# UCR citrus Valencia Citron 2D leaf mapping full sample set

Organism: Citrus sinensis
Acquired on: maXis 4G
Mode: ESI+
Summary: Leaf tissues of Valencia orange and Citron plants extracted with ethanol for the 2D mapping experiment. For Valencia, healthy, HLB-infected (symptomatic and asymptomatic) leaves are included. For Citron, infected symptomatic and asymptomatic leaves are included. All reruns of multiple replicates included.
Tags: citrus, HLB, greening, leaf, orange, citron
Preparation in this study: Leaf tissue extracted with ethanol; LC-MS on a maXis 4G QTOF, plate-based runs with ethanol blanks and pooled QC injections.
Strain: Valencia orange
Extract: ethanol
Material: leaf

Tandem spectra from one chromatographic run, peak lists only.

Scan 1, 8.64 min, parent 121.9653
M/Z:
80.9422 82.9271 98.9493 103.9470 108.9407 112.9657 121.9655
Abund:
4.2 2.8 4.0 2.2 2.3 2.9 100.0

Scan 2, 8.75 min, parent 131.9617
M/Z:
103.9438 121.9652 131.9601
Abund:
8.3 100.0 17.5

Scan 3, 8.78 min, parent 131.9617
M/Z:
121.9656 123.9661 131.9608
Abund:
100.0 7.0 18.1

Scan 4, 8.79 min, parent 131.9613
M/Z:
80.9313 108.0397 121.9654 123.9622 131.9624
Abund:
3.0 3.1 100.0 10.6 17.0

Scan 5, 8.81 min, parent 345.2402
M/Z:
150.9894 169.9623 178.8654 199.0123 236.8913 261.0403 282.8487 321.9111 321.9386 345.2388
Abund:
10.9 7.3 8.0 7.3 9.1 13.1 12.8 8.8 7.3 100.0

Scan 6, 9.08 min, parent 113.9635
M/Z:
81.9963 90.9453 91.0009 91.9980 99.0044 99.9445 100.0092 103.0062 108.9552 113.9656
Abund:
9.1 7.6 100.0 25.1 8.0 12.9 11.0 11.0 8.0 32.7

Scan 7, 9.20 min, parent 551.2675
M/Z:
407.2272 435.2386 451.2603 460.2275 463.2202 523.2760 533.2516 534.2709 549.2484 551.2635
Abund:
5.0 4.3 4.6 5.3 5.5 5.0 8.5 4.5 22.7 100.0

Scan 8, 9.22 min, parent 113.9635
M/Z:
82.9889 90.9497 91.0028 100.0049 104.0157 113.9617
Abund:
53.0 25.8 100.0 31.8 47.0 92.4

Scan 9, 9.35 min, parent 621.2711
M/Z:
419.2240 431.1999 447.2152 448.2226 519.2396 521.2540 547.2347 548.2405 593.2769 621.2729
Abund:
2.6 2.7 7.9 3.1 3.0 3.3 4.9 2.9 3.7 100.0

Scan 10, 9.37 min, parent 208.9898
M/Z:
123.9724 149.0729 167.9629 185.9758 186.9500 187.9709 189.9823 202.0926 203.1405 205.0239
Abund:
18.3 13.0 60.7 100.0 13.0 16.1 11.2 10.7 16.5 14.7

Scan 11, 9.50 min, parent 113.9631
M/Z:
82.9939 89.9504 91.0005 91.9601 92.0008 99.9438 100.0059 102.0081 103.0114 111.0146
Abund:
36.6 13.7 100.0 16.8 44.7 18.6 28.0 30.4 39.7 14.3

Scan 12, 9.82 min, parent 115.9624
M/Z:
74.9350 83.9936 92.0003 92.9962 98.9352 101.0055 102.0004 104.0068 106.9408 115.9615
Abund:
67.3 54.5 100.0 70.9 40.0 54.5 47.3 98.2 38.2 85.4
